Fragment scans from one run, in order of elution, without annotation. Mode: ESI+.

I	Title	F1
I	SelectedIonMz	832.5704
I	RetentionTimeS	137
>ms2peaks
picco 60.046 int. 0.011
picco 119.086 int. 0.024
picco 284.294 int. 0.121
picco 302.305 int. 0.465
picco 397.203 int. 0.019
picco 531.275 int. 0.091
picco 553.253 int. 0.061
picco 554.269 int. 0.025
picco 829.869 int. 0.012
picco 832.568 int. 1.000
END

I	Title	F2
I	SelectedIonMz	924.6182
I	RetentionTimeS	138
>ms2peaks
picco 195.122 int. 0.336
picco 377.324 int. 0.627
picco 393.105 int. 0.032
picco 394.351 int. 1.000
picco 411.049 int. 0.095
picco 531.274 int. 0.103
picco 546.353 int. 0.086
picco 548.292 int. 0.055
picco 668.254 int. 0.028
picco 924.629 int. 0.026
END

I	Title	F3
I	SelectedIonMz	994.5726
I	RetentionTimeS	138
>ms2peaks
picco 310.305 int. 0.071
picco 390.277 int. 0.045
picco 446.296 int. 0.077
picco 464.311 int. 0.853
picco 486.293 int. 0.049
picco 531.275 int. 0.055
picco 531.360 int. 0.043
picco 580.376 int. 0.187
picco 976.544 int. 0.058
picco 994.570 int. 1.000
END

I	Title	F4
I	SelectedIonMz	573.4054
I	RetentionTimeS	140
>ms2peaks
picco 116.968 int. 0.055
picco 195.037 int. 0.734
picco 217.022 int. 0.103
picco 256.966 int. 0.087
picco 317.180 int. 0.120
picco 379.266 int. 0.092
picco 453.181 int. 1.000
picco 471.192 int. 0.191
picco 532.166 int. 0.258
picco 573.412 int. 0.830
END

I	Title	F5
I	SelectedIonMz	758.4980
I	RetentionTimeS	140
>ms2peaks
picco 161.961 int. 0.062
picco 281.048 int. 0.058
picco 415.047 int. 0.028
picco 429.088 int. 0.029
picco 441.207 int. 0.611
picco 459.203 int. 0.044
picco 459.229 int. 0.063
picco 502.258 int. 1.000
picco 531.279 int. 0.032
picco 758.487 int. 0.346
END

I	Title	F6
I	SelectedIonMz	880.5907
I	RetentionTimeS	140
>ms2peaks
picco 119.084 int. 0.046
picco 151.098 int. 0.038
picco 333.298 int. 0.045
picco 350.324 int. 0.093
picco 397.195 int. 0.042
picco 411.185 int. 0.047
picco 531.270 int. 1.000
picco 548.296 int. 0.393
picco 819.480 int. 0.052
picco 880.599 int. 0.153
END

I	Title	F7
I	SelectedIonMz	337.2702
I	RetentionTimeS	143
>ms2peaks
picco 59.063 int. 0.344
picco 116.966 int. 0.081
picco 121.098 int. 0.065
picco 195.036 int. 0.155
picco 201.045 int. 0.256
picco 216.951 int. 0.187
picco 277.025 int. 0.129
picco 279.093 int. 1.000
picco 296.191 int. 0.113
picco 337.270 int. 0.961
END

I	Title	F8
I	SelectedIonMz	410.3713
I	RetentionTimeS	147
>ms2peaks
picco 59.063 int. 0.367
picco 113.135 int. 0.040
picco 149.023 int. 0.854
picco 155.118 int. 0.124
picco 167.034 int. 0.070
picco 172.143 int. 0.055
picco 261.148 int. 0.093
picco 279.159 int. 0.063
picco 393.228 int. 0.267
picco 410.371 int. 1.000
END

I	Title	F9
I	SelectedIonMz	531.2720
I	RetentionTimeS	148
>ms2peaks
picco 119.086 int. 0.463
picco 133.065 int. 0.093
picco 235.146 int. 0.021
picco 263.128 int. 0.056
picco 307.119 int. 0.041
picco 337.234 int. 0.028
picco 397.199 int. 0.073
picco 411.183 int. 0.060
picco 472.287 int. 0.021
picco 531.273 int. 1.000
END

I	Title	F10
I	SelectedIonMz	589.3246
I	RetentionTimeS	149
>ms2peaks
picco 59.063 int. 0.163
picco 201.043 int. 0.008
picco 305.246 int. 0.008
picco 306.248 int. 0.013
picco 459.303 int. 0.119
picco 490.325 int. 0.009
picco 530.212 int. 0.012
picco 571.356 int. 0.066
picco 587.432 int. 0.009
picco 589.324 int. 1.000
END

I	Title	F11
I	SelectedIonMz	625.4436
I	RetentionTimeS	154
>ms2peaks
picco 237.087 int. 0.018
picco 343.202 int. 0.064
picco 343.222 int. 0.025
picco 371.225 int. 0.067
picco 525.368 int. 0.030
picco 526.371 int. 0.117
picco 563.318 int. 0.029
picco 565.233 int. 0.043
picco 565.264 int. 0.126
picco 625.444 int. 1.000
END

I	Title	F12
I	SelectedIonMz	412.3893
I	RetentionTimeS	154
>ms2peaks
picco 59.063 int. 0.308
picco 100.112 int. 0.250
picco 217.018 int. 0.467
picco 218.021 int. 0.378
picco 232.981 int. 0.204
picco 292.993 int. 0.055
picco 293.010 int. 0.181
picco 352.043 int. 0.197
picco 376.317 int. 1.000
picco 412.390 int. 0.448
END

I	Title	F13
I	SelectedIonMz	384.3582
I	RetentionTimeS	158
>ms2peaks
picco 59.063 int. 1.000
picco 103.077 int. 0.023
picco 149.025 int. 0.038
picco 285.022 int. 0.047
picco 288.930 int. 0.047
picco 325.206 int. 0.020
picco 367.262 int. 0.069
picco 367.327 int. 0.027
picco 367.361 int. 0.034
picco 384.354 int. 0.688
END

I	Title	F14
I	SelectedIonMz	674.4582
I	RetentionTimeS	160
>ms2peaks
picco 267.121 int. 0.305
picco 323.185 int. 0.445
picco 415.173 int. 0.253
picco 433.183 int. 0.256
picco 471.236 int. 0.253
picco 489.246 int. 0.365
picco 527.298 int. 0.429
picco 545.308 int. 0.741
picco 601.370 int. 0.304
picco 674.458 int. 1.000
END

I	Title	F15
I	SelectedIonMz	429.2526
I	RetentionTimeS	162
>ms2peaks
picco 85.030 int. 0.172
picco 86.035 int. 0.034
picco 144.103 int. 0.023
picco 295.194 int. 1.000
picco 309.214 int. 0.060
picco 313.204 int. 0.172
picco 369.231 int. 0.150
picco 369.302 int. 0.073
picco 370.302 int. 0.105
picco 429.251 int. 0.729
END

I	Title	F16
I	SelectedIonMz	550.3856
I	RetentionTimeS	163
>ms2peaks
picco 104.109 int. 0.041
picco 119.086 int. 0.029
picco 120.090 int. 0.015
picco 184.072 int. 0.181
picco 263.126 int. 0.014
picco 413.192 int. 0.008
picco 473.305 int. 0.012
picco 532.371 int. 0.072
picco 533.279 int. 0.129
picco 550.382 int. 1.000
END

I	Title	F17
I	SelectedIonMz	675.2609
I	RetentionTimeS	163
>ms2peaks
picco 267.121 int. 0.133
picco 323.183 int. 0.157
picco 434.186 int. 0.106
picco 472.237 int. 0.127
picco 490.251 int. 0.188
picco 528.298 int. 0.237
picco 546.311 int. 0.332
picco 602.374 int. 0.220
picco 658.433 int. 0.126
picco 675.256 int. 1.000
END

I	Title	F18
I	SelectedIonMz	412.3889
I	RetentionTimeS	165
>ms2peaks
picco 59.063 int. 0.848
picco 100.112 int. 0.078
picco 217.019 int. 0.148
picco 218.022 int. 0.127
picco 232.978 int. 0.094
picco 293.006 int. 0.062
picco 352.035 int. 0.054
picco 353.263 int. 0.474
picco 377.338 int. 0.085
picco 412.386 int. 1.000
END

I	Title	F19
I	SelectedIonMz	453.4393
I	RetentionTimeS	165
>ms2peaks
picco 89.061 int. 0.253
picco 100.113 int. 0.499
picco 133.084 int. 0.443
picco 217.019 int. 0.118
picco 239.150 int. 0.650
picco 240.151 int. 0.502
picco 259.069 int. 0.285
picco 354.337 int. 0.212
picco 418.238 int. 0.164
picco 436.369 int. 1.000
END

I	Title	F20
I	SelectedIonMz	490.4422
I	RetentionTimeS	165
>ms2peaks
picco 100.114 int. 0.031
picco 295.195 int. 0.290
picco 296.197 int. 0.501
picco 313.203 int. 0.045
picco 314.206 int. 0.046
picco 370.233 int. 0.078
picco 429.251 int. 0.181
picco 430.255 int. 1.000
picco 490.446 int. 0.152
END

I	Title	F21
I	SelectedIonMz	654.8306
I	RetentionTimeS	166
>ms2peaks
picco 337.022 int. 0.066
picco 393.085 int. 0.059
picco 469.115 int. 0.036
picco 525.178 int. 0.187
picco 581.240 int. 0.603
picco 582.243 int. 0.100
picco 637.301 int. 1.000
picco 638.307 int. 0.273
END

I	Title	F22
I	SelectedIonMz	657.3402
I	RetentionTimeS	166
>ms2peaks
picco 527.186 int. 0.050
picco 528.185 int. 0.055
picco 581.236 int. 0.035
picco 583.246 int. 0.088
picco 584.250 int. 0.335
picco 637.305 int. 0.061
picco 638.308 int. 0.040
picco 639.307 int. 0.056
picco 640.310 int. 1.000
picco 657.338 int. 0.199
END

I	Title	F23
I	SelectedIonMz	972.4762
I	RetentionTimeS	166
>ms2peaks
picco 525.181 int. 0.027
picco 581.237 int. 0.179
picco 637.301 int. 1.000
picco 654.327 int. 0.201
picco 972.473 int. 0.167
END

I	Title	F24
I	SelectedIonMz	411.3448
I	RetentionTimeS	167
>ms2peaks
picco 80.951 int. 0.030
picco 135.136 int. 0.034
picco 149.026 int. 0.071
picco 217.017 int. 1.000
picco 337.294 int. 0.027
picco 353.263 int. 0.063
picco 394.226 int. 0.033
picco 411.350 int. 0.279
END

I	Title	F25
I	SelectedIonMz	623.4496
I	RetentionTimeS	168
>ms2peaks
picco 133.088 int. 0.086
picco 232.982 int. 0.367
picco 325.031 int. 0.216
picco 489.223 int. 0.726
picco 524.370 int. 0.074
picco 525.361 int. 0.074
picco 527.225 int. 0.208
picco 563.254 int. 0.934
picco 614.936 int. 0.296
picco 623.448 int. 1.000
END

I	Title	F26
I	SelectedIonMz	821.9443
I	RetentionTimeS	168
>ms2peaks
picco 350.259 int. 0.058
picco 353.263 int. 0.067
picco 581.235 int. 0.365
picco 637.299 int. 0.732
picco 654.336 int. 0.235
picco 656.813 int. 0.257
picco 659.283 int. 1.000
picco 660.284 int. 0.048
picco 759.439 int. 0.068
picco 821.948 int. 0.104
END

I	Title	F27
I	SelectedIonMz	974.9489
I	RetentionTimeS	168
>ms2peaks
picco 338.300 int. 0.049
picco 637.319 int. 0.542
picco 643.302 int. 0.409
picco 644.311 int. 0.750
picco 644.393 int. 0.273
picco 659.279 int. 1.000
picco 662.311 int. 0.138
END

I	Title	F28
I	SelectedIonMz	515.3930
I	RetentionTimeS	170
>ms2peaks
picco 223.045 int. 0.060
picco 231.144 int. 0.086
picco 295.193 int. 0.230
picco 313.270 int. 0.034
picco 321.205 int. 0.042
picco 350.259 int. 1.000
picco 387.237 int. 0.159
picco 455.221 int. 0.040
picco 455.268 int. 0.036
picco 515.396 int. 0.885
END

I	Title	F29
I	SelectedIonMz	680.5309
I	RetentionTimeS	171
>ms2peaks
picco 313.274 int. 0.434
picco 314.276 int. 0.500
picco 315.281 int. 0.304
picco 331.285 int. 0.531
picco 332.287 int. 1.000
picco 333.290 int. 0.494
picco 349.314 int. 0.426
picco 350.258 int. 0.508
picco 350.317 int. 0.284
picco 515.395 int. 0.577
END

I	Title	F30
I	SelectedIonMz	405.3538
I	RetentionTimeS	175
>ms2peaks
picco 59.061 int. 0.149
picco 100.109 int. 0.095
picco 116.967 int. 0.362
picco 195.035 int. 1.000
picco 295.189 int. 0.261
picco 327.088 int. 0.129
picco 345.294 int. 0.211
picco 352.249 int. 0.107
picco 370.304 int. 0.091
picco 405.355 int. 0.382
END

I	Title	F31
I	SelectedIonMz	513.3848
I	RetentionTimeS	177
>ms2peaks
picco 89.062 int. 0.083
picco 133.087 int. 0.081
picco 177.110 int. 0.071
picco 321.211 int. 0.083
picco 328.200 int. 0.084
picco 451.227 int. 0.115
picco 453.226 int. 0.112
picco 496.365 int. 0.103
picco 504.873 int. 0.611
picco 513.385 int. 1.000
END

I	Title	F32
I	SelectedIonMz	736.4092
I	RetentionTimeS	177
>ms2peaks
picco 83.087 int. 0.015
picco 100.112 int. 0.113
picco 195.037 int. 0.010
picco 379.281 int. 0.501
picco 380.283 int. 0.474
picco 621.549 int. 0.016
picco 736.406 int. 1.000
END

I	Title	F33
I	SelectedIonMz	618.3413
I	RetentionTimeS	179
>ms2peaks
picco 88.078 int. 0.191
picco 119.085 int. 0.160
picco 229.143 int. 0.261
picco 339.287 int. 0.286
picco 411.173 int. 0.107
picco 477.394 int. 0.308
picco 488.393 int. 0.188
picco 531.268 int. 0.928
picco 600.398 int. 0.267
picco 618.342 int. 1.000
END

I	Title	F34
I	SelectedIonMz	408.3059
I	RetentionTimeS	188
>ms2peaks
picco 81.020 int. 0.122
picco 178.119 int. 0.070
picco 206.151 int. 0.089
picco 220.166 int. 0.064
picco 221.175 int. 0.671
picco 250.177 int. 1.000
picco 266.173 int. 0.336
picco 362.301 int. 0.198
picco 406.290 int. 0.222
picco 408.307 int. 0.664
END

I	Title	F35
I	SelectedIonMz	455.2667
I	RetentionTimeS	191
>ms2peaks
picco 85.031 int. 0.021
picco 195.034 int. 0.051
picco 261.113 int. 0.039
picco 321.210 int. 1.000
picco 339.221 int. 0.119
picco 339.235 int. 0.039
picco 377.221 int. 0.024
picco 395.242 int. 0.201
picco 397.319 int. 0.027
picco 455.269 int. 0.658
END

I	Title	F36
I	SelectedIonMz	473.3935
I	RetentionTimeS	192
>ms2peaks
picco 59.062 int. 0.099
picco 59.070 int. 0.062
picco 88.077 int. 0.708
picco 116.968 int. 0.127
picco 116.980 int. 0.040
picco 195.034 int. 0.926
picco 237.083 int. 0.266
picco 279.091 int. 0.493
picco 413.272 int. 0.050
picco 473.393 int. 1.000
END

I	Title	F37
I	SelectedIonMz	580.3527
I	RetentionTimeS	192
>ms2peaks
picco 116.968 int. 0.151
picco 134.978 int. 0.037
picco 195.036 int. 1.000
picco 395.353 int. 0.033
picco 522.293 int. 0.057
picco 562.348 int. 0.026
picco 580.353 int. 0.208
END

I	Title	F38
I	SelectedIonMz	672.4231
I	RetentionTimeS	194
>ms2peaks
picco 195.035 int. 0.117
picco 518.988 int. 0.288
picco 547.016 int. 0.299
picco 559.061 int. 0.404
picco 573.247 int. 0.118
picco 573.318 int. 0.242
picco 577.065 int. 0.197
picco 589.097 int. 0.215
picco 655.495 int. 0.126
picco 672.420 int. 1.000
END

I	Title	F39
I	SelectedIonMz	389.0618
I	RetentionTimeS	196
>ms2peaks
picco 116.968 int. 0.278
picco 134.980 int. 0.036
picco 152.987 int. 0.023
picco 195.036 int. 1.000
picco 329.240 int. 0.050
picco 371.054 int. 0.178
picco 389.064 int. 0.066
END

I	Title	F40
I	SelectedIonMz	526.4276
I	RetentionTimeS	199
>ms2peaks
picco 89.059 int. 0.076
picco 133.086 int. 0.126
picco 229.147 int. 0.119
picco 327.200 int. 0.370
picco 337.275 int. 0.181
picco 424.231 int. 0.114
picco 466.250 int. 0.229
picco 491.373 int. 0.204
picco 509.182 int. 0.089
picco 526.424 int. 1.000
END

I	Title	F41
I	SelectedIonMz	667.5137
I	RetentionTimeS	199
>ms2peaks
picco 309.208 int. 0.175
picco 323.224 int. 0.318
picco 327.226 int. 0.027
picco 341.233 int. 0.067
picco 383.239 int. 0.034
picco 383.260 int. 0.017
picco 563.256 int. 0.015
picco 607.492 int. 0.305
picco 625.505 int. 0.028
picco 667.514 int. 1.000
END

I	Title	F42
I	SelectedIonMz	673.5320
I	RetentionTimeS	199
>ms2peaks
picco 161.134 int. 0.028
picco 195.033 int. 0.049
picco 329.242 int. 1.000
picco 329.322 int. 0.063
picco 367.278 int. 0.151
picco 389.260 int. 0.031
picco 548.018 int. 0.059
picco 560.068 int. 0.030
picco 656.409 int. 0.081
picco 673.535 int. 0.776
END

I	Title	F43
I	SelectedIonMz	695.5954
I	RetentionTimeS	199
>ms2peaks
picco 217.017 int. 0.105
picco 329.242 int. 0.049
picco 350.305 int. 0.196
picco 351.307 int. 1.000
picco 411.039 int. 0.084
picco 411.054 int. 0.027
picco 580.537 int. 0.139
picco 695.594 int. 0.342
END

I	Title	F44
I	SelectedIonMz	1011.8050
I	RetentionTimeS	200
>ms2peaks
picco 309.208 int. 0.068
picco 667.514 int. 1.000
picco 727.535 int. 0.113
picco 951.778 int. 0.056
picco 1011.806 int. 0.776
END

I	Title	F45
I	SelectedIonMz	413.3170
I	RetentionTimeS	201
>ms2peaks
picco 148.886 int. 0.090
picco 195.036 int. 0.087
picco 218.024 int. 0.087
picco 232.982 int. 0.867
picco 250.991 int. 0.117
picco 293.003 int. 1.000
picco 311.014 int. 0.079
picco 336.297 int. 0.102
picco 352.035 int. 0.097
picco 413.318 int. 0.724
END

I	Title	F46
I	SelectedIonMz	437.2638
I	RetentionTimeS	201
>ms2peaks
picco 59.062 int. 0.514
picco 88.078 int. 0.049
picco 116.964 int. 0.037
picco 195.037 int. 0.193
picco 256.966 int. 1.000
picco 317.011 int. 0.061
picco 437.258 int. 0.946
END

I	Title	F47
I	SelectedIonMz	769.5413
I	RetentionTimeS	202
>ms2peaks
picco 89.058 int. 0.026
picco 133.086 int. 0.063
picco 177.111 int. 0.020
picco 195.033 int. 0.034
picco 399.065 int. 0.024
picco 665.332 int. 0.032
picco 672.514 int. 0.024
picco 711.265 int. 0.046
picco 761.030 int. 0.107
picco 769.541 int. 1.000
END

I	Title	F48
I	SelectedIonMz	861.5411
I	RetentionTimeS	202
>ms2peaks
picco 503.255 int. 0.210
picco 517.245 int. 0.311
picco 517.267 int. 0.145
picco 577.284 int. 0.428
picco 676.628 int. 1.000
picco 676.657 int. 0.215
picco 801.364 int. 0.159
picco 801.388 int. 0.265
picco 801.526 int. 0.350
picco 861.553 int. 0.985
END

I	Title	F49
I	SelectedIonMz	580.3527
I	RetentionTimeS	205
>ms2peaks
picco 116.970 int. 0.106
picco 195.036 int. 1.000
picco 580.354 int. 0.166
END

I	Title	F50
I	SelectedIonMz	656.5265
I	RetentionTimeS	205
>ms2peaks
picco 89.062 int. 0.038
picco 219.175 int. 0.053
picco 574.381 int. 0.070
picco 583.231 int. 0.051
picco 583.359 int. 0.040
picco 639.306 int. 0.647
picco 639.421 int. 0.308
picco 639.454 int. 0.042
picco 639.497 int. 0.237
picco 656.527 int. 1.000
END

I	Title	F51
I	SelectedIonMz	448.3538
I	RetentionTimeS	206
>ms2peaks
picco 126.024 int. 0.050
picco 129.055 int. 0.088
picco 147.066 int. 0.080
picco 254.091 int. 0.040
picco 267.267 int. 0.101
picco 367.335 int. 0.097
picco 385.339 int. 0.070
picco 413.325 int. 1.000
picco 431.334 int. 0.921
picco 448.350 int. 0.453
END

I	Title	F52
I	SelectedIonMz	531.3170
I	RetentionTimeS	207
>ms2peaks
picco 119.085 int. 0.444
picco 133.066 int. 0.076
picco 187.027 int. 0.145
picco 205.034 int. 0.139
picco 263.125 int. 0.126
picco 323.233 int. 0.223
picco 397.195 int. 0.056
picco 415.267 int. 0.281
picco 471.294 int. 0.349
picco 531.315 int. 1.000
END

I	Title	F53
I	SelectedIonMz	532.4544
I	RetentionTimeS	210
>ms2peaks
picco 85.027 int. 0.061
picco 95.089 int. 0.070
picco 100.114 int. 0.511
picco 119.086 int. 0.073
picco 195.039 int. 0.060
picco 369.329 int. 0.379
picco 391.397 int. 0.068
picco 471.275 int. 0.227
picco 489.297 int. 1.000
picco 530.672 int. 0.079
END

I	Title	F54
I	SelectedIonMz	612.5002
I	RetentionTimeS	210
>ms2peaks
picco 89.064 int. 0.045
picco 371.228 int. 0.087
picco 429.007 int. 0.025
picco 457.010 int. 0.190
picco 487.053 int. 0.193
picco 499.092 int. 0.027
picco 554.316 int. 0.035
picco 577.195 int. 0.036
picco 595.476 int. 0.172
picco 612.500 int. 1.000
END

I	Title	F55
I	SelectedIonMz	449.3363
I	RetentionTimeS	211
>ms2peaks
picco 59.062 int. 0.569
picco 129.054 int. 0.067
picco 195.037 int. 0.318
picco 342.305 int. 0.055
picco 408.353 int. 0.090
picco 414.324 int. 0.136
picco 414.339 int. 0.291
picco 432.318 int. 0.092
picco 432.340 int. 0.123
picco 449.341 int. 1.000
END

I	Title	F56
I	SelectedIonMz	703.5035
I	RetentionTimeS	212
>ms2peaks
picco 177.116 int. 0.047
picco 184.070 int. 0.084
picco 579.196 int. 0.056
picco 597.191 int. 0.043
picco 605.479 int. 0.057
picco 660.194 int. 0.060
picco 661.311 int. 0.045
picco 662.289 int. 0.040
picco 695.003 int. 0.123
picco 703.502 int. 1.000
END

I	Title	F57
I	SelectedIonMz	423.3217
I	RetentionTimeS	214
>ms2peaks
picco 134.980 int. 0.016
picco 149.021 int. 0.026
picco 195.036 int. 0.108
picco 214.995 int. 0.040
picco 324.344 int. 0.019
picco 362.959 int. 0.027
picco 365.325 int. 0.061
picco 382.304 int. 0.021
picco 405.258 int. 0.036
picco 423.318 int. 1.000
END

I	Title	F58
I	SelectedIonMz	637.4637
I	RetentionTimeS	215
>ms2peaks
picco 89.061 int. 0.032
picco 133.086 int. 0.058
picco 177.111 int. 0.038
picco 221.139 int. 0.015
picco 385.373 int. 0.014
picco 502.812 int. 0.014
picco 581.248 int. 0.027
picco 628.951 int. 0.162
picco 635.424 int. 0.017
picco 637.465 int. 1.000
END

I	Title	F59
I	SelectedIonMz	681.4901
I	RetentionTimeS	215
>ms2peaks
picco 323.233 int. 0.057
picco 423.207 int. 0.061
picco 427.002 int. 0.066
picco 531.265 int. 0.059
picco 559.257 int. 0.045
picco 584.470 int. 0.051
picco 621.289 int. 0.125
picco 664.463 int. 0.044
picco 672.976 int. 0.163
picco 681.494 int. 1.000
END

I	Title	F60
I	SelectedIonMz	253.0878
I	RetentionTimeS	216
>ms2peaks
picco 59.063 int. 0.448
picco 88.938 int. 0.024
picco 114.952 int. 0.030
picco 116.968 int. 0.646
picco 134.979 int. 0.058
picco 195.036 int. 1.000
picco 253.089 int. 0.111
END

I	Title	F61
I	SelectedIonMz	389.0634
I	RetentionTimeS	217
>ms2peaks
picco 116.968 int. 0.281
picco 134.978 int. 0.040
picco 195.036 int. 1.000
picco 371.053 int. 0.187
picco 389.062 int. 0.052
END

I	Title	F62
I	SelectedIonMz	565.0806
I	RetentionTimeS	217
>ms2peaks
picco 116.968 int. 0.050
picco 195.035 int. 0.251
picco 310.992 int. 0.057
picco 311.003 int. 0.027
picco 329.009 int. 0.126
picco 353.038 int. 0.066
picco 371.056 int. 1.000
picco 565.074 int. 0.097
END

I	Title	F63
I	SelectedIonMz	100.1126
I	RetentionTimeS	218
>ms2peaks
picco 53.041 int. 0.037
picco 55.057 int. 1.000
picco 83.088 int. 0.718
picco 100.115 int. 0.502
END

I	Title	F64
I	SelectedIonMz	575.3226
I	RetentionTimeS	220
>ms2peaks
picco 217.017 int. 1.000
picco 381.294 int. 0.105
picco 575.323 int. 0.290
END

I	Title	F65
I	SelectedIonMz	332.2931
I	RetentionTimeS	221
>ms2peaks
picco 91.057 int. 0.521
picco 135.116 int. 0.058
picco 149.057 int. 0.758
picco 207.035 int. 0.382
picco 223.063 int. 0.519
picco 240.263 int. 1.000
picco 315.282 int. 0.352
END

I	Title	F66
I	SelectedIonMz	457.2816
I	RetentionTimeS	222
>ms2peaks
picco 323.225 int. 1.000
picco 341.237 int. 0.132
picco 397.262 int. 0.129
picco 398.331 int. 0.027
picco 457.282 int. 0.937
END

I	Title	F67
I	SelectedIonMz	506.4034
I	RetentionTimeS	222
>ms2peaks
picco 131.068 int. 0.055
picco 187.096 int. 0.076
picco 267.268 int. 0.082
picco 340.232 int. 0.064
picco 341.302 int. 0.583
picco 359.311 int. 0.353
picco 397.327 int. 1.000
picco 471.363 int. 0.821
picco 489.379 int. 0.174
picco 506.403 int. 0.132
END

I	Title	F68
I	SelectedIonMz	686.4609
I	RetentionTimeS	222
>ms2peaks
picco 279.121 int. 0.217
picco 311.307 int. 0.029
picco 335.179 int. 0.053
picco 335.196 int. 0.030
picco 445.178 int. 0.335
picco 501.233 int. 0.051
picco 501.271 int. 0.028
picco 557.303 int. 0.179
picco 669.621 int. 0.032
picco 686.464 int. 1.000
END

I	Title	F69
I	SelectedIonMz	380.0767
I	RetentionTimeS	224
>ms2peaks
picco 58.076 int. 0.051
picco 95.085 int. 0.395
picco 343.310 int. 1.000
picco 344.311 int. 0.876
picco 344.342 int. 0.501
picco 345.321 int. 0.188
picco 362.323 int. 0.771
picco 363.298 int. 0.257
picco 363.322 int. 0.257
END

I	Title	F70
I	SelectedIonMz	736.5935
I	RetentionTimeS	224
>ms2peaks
picco 341.303 int. 0.346
picco 342.307 int. 0.570
picco 343.310 int. 0.325
picco 359.314 int. 0.530
picco 360.317 int. 0.834
picco 361.319 int. 0.535
picco 376.340 int. 0.309
picco 377.343 int. 0.527
picco 378.288 int. 1.000
picco 557.439 int. 0.925
END

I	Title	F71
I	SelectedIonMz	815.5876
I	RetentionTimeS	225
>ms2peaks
picco 323.225 int. 0.282
picco 341.237 int. 0.034
picco 397.260 int. 0.109
picco 415.270 int. 0.069
picco 457.282 int. 1.000
picco 663.522 int. 0.103
picco 681.529 int. 0.104
picco 755.563 int. 0.366
picco 815.587 int. 0.844
END

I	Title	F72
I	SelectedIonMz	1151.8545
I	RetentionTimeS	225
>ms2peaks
picco 415.271 int. 0.023
picco 663.513 int. 0.025
picco 681.531 int. 0.042
picco 755.562 int. 0.131
picco 756.572 int. 0.038
picco 757.570 int. 0.046
picco 791.547 int. 0.087
picco 792.540 int. 0.214
picco 793.539 int. 1.000
picco 1151.843 int. 0.144
END

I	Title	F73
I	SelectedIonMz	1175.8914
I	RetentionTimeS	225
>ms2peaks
picco 457.280 int. 0.050
picco 458.286 int. 0.065
picco 663.521 int. 0.066
picco 755.562 int. 1.000
picco 757.572 int. 0.049
picco 815.589 int. 0.053
picco 816.588 int. 0.190
picco 817.588 int. 0.224
picco 1113.875 int. 0.086
picco 1175.885 int. 0.054
END

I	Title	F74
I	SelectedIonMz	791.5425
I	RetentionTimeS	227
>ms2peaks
picco 323.224 int. 0.214
picco 341.236 int. 0.030
picco 397.261 int. 0.108
picco 415.272 int. 0.100
picco 433.237 int. 0.093
picco 606.552 int. 0.056
picco 663.519 int. 0.179
picco 681.531 int. 0.225
picco 755.567 int. 0.316
picco 791.544 int. 1.000
END

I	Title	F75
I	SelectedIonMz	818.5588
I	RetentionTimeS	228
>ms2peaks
picco 323.225 int. 0.138
picco 341.234 int. 0.019
picco 397.261 int. 0.051
picco 460.256 int. 0.647
picco 478.266 int. 0.017
picco 633.578 int. 0.026
picco 681.533 int. 0.022
picco 755.570 int. 0.045
picco 756.570 int. 0.045
picco 818.564 int. 1.000
END

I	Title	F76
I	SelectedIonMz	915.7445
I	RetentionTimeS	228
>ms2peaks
picco 378.288 int. 0.480
picco 557.441 int. 1.000
picco 557.942 int. 0.031
picco 736.593 int. 0.259
picco 915.746 int. 0.026
END

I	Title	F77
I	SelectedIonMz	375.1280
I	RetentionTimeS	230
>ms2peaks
picco 116.969 int. 0.111
picco 256.959 int. 0.352
picco 267.267 int. 0.144
picco 314.981 int. 0.312
picco 314.991 int. 0.156
picco 315.058 int. 0.156
picco 341.306 int. 1.000
picco 357.291 int. 0.111
picco 359.317 int. 0.416
picco 375.130 int. 0.354
END

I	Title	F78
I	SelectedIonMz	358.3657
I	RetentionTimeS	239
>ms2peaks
picco 88.077 int. 0.012
picco 102.092 int. 0.008
picco 106.087 int. 0.007
picco 152.053 int. 0.008
picco 228.094 int. 0.012
picco 256.969 int. 0.023
picco 314.342 int. 0.016
picco 340.361 int. 0.042
picco 341.092 int. 0.183
picco 358.367 int. 1.000
END

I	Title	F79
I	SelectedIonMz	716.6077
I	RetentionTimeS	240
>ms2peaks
picco 358.306 int. 1.000
picco 381.291 int. 0.335
END

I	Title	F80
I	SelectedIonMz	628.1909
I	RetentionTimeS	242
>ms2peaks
picco 223.064 int. 0.240
picco 266.997 int. 0.188
picco 281.049 int. 0.195
picco 297.084 int. 0.103
picco 341.017 int. 0.177
picco 355.070 int. 0.822
picco 371.099 int. 1.000
picco 429.083 int. 0.144
picco 445.119 int. 0.251
picco 628.189 int. 0.519
END

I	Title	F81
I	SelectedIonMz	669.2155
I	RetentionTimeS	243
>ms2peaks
picco 59.063 int. 0.219
picco 59.072 int. 0.033
picco 390.968 int. 0.046
picco 563.327 int. 0.056
picco 609.259 int. 0.014
picco 669.220 int. 1.000
END

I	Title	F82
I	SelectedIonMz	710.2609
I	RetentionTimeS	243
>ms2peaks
picco 83.088 int. 0.105
picco 100.112 int. 0.655
picco 131.073 int. 0.132
picco 133.087 int. 0.399
picco 175.099 int. 0.076
picco 177.131 int. 0.154
picco 331.198 int. 0.420
picco 701.440 int. 0.509
picco 710.267 int. 1.000
END

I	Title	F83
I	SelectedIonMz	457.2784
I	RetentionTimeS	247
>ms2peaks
picco 232.979 int. 0.162
picco 292.999 int. 0.109
picco 314.988 int. 0.187
picco 323.225 int. 0.992
picco 341.236 int. 0.129
picco 353.089 int. 0.057
picco 396.990 int. 0.140
picco 397.263 int. 0.203
picco 397.291 int. 0.114
picco 457.280 int. 1.000
END

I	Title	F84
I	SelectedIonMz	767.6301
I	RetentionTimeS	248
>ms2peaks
picco 59.054 int. 0.044
picco 117.091 int. 0.058
picco 175.131 int. 0.068
picco 233.175 int. 0.060
picco 291.213 int. 0.045
picco 483.352 int. 1.000
picco 573.401 int. 0.092
picco 750.389 int. 0.053
picco 750.602 int. 0.251
picco 767.629 int. 0.606
END

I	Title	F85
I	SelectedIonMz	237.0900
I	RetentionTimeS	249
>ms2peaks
picco 88.937 int. 0.056
picco 98.977 int. 0.027
picco 114.952 int. 0.054
picco 116.968 int. 1.000
picco 134.979 int. 0.077
picco 152.990 int. 0.029
picco 195.035 int. 0.844
END

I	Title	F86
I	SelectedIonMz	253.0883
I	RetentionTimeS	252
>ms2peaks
picco 59.063 int. 0.402
picco 88.939 int. 0.020
picco 114.955 int. 0.040
picco 116.968 int. 0.649
picco 134.979 int. 0.065
picco 152.990 int. 0.026
picco 195.036 int. 1.000
picco 253.089 int. 0.097
END

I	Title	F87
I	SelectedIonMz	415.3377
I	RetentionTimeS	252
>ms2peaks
picco 119.088 int. 0.096
picco 131.071 int. 0.141
picco 232.973 int. 0.081
picco 234.986 int. 0.108
picco 256.972 int. 0.127
picco 295.192 int. 0.212
picco 341.240 int. 0.130
picco 341.302 int. 0.098
picco 397.369 int. 0.140
picco 415.338 int. 1.000
END

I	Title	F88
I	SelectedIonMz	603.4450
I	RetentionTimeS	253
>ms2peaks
picco 59.061 int. 0.590
picco 146.983 int. 0.219
picco 398.363 int. 0.451
picco 415.337 int. 0.414
picco 423.290 int. 0.371
picco 527.383 int. 0.466
picco 544.346 int. 1.000
picco 545.399 int. 0.158
picco 568.428 int. 0.430
picco 586.464 int. 0.874
END

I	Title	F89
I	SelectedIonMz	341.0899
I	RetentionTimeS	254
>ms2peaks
picco 59.062 int. 0.392
picco 152.062 int. 0.943
picco 171.054 int. 1.000
picco 229.038 int. 0.257
picco 251.042 int. 0.404
picco 259.055 int. 0.684
picco 265.056 int. 0.415
picco 324.344 int. 0.459
END

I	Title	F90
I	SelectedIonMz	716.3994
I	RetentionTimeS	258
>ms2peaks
picco 119.085 int. 0.271
picco 285.164 int. 0.080
picco 431.218 int. 0.096
picco 497.197 int. 0.088
picco 565.275 int. 0.079
picco 565.294 int. 0.355
picco 573.399 int. 0.086
picco 699.367 int. 1.000
picco 699.553 int. 0.094
picco 716.398 int. 0.792
END

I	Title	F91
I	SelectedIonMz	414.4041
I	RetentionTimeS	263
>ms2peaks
picco 59.064 int. 0.775
picco 88.074 int. 0.316
picco 100.112 int. 0.106
picco 148.895 int. 0.289
picco 232.983 int. 0.302
picco 233.987 int. 0.161
picco 293.003 int. 0.383
picco 294.006 int. 0.497
picco 294.027 int. 0.203
picco 414.402 int. 1.000
END

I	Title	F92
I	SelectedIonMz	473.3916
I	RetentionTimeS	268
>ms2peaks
picco 59.063 int. 1.000
picco 116.969 int. 0.110
picco 135.074 int. 0.021
picco 195.036 int. 0.467
picco 201.045 int. 0.060
picco 237.081 int. 0.074
picco 279.093 int. 0.303
picco 413.100 int. 0.037
picco 413.261 int. 0.092
picco 473.386 int. 0.975
END

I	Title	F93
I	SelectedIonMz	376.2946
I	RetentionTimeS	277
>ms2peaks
picco 83.087 int. 0.066
picco 85.103 int. 0.064
picco 256.963 int. 0.156
picco 267.266 int. 0.187
picco 285.284 int. 0.079
picco 315.995 int. 0.067
picco 341.267 int. 0.086
picco 341.303 int. 1.000
picco 359.312 int. 0.603
picco 376.289 int. 0.978
END

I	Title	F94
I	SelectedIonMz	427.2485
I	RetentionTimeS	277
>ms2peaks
picco 88.076 int. 0.031
picco 164.984 int. 0.140
picco 179.001 int. 0.197
picco 194.994 int. 0.056
picco 247.066 int. 0.108
picco 261.074 int. 0.020
picco 261.083 int. 0.012
picco 263.053 int. 0.013
picco 324.340 int. 0.012
picco 427.251 int. 1.000
END

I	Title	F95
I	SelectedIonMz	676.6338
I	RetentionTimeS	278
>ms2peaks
picco 303.305 int. 0.061
picco 304.308 int. 0.055
picco 321.315 int. 0.131
picco 322.319 int. 0.127
picco 338.341 int. 1.000
picco 339.345 int. 0.971
END

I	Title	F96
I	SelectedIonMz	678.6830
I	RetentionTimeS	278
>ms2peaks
picco 303.302 int. 0.048
picco 304.308 int. 0.050
picco 322.323 int. 0.071
picco 323.321 int. 0.099
picco 338.342 int. 0.346
picco 339.345 int. 1.000
picco 340.347 int. 0.951
picco 341.093 int. 0.083
picco 341.350 int. 0.319
picco 678.680 int. 0.974
END

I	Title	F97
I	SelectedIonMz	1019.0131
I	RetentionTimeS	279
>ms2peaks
picco 343.344 int. 0.022
picco 343.356 int. 0.035
picco 344.350 int. 1.000
picco 681.682 int. 0.657
picco 1019.016 int. 0.166
END

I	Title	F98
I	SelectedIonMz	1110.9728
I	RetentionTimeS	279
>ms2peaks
picco 360.324 int. 0.095
picco 376.294 int. 0.024
picco 436.310 int. 0.684
picco 773.637 int. 1.000
picco 1110.969 int. 0.515
END

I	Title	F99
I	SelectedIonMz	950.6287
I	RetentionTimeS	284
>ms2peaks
picco 259.169 int. 0.199
picco 691.344 int. 0.069
picco 709.357 int. 0.128
picco 747.407 int. 0.066
picco 765.417 int. 0.129
picco 803.467 int. 0.086
picco 821.480 int. 0.117
picco 859.529 int. 0.060
picco 915.594 int. 0.047
picco 950.631 int. 1.000
END

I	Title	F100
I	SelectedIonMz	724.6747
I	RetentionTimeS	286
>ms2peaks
picco 223.052 int. 0.090
picco 279.115 int. 0.106
picco 321.313 int. 0.093
picco 338.341 int. 1.000
picco 369.335 int. 0.076
picco 453.122 int. 0.168
picco 509.183 int. 0.327
picco 621.304 int. 0.272
picco 625.407 int. 0.064
picco 683.227 int. 0.113
END

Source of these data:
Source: Mus musculus
Material: sciatic nerve
Method: QTOF positive mode
Strain: BL6 (C57BL/6J)
Treatment: high-fat diet (54% kcal lard)
Time: 36 weeks of age
Genotype: db/+ heterozygote
Data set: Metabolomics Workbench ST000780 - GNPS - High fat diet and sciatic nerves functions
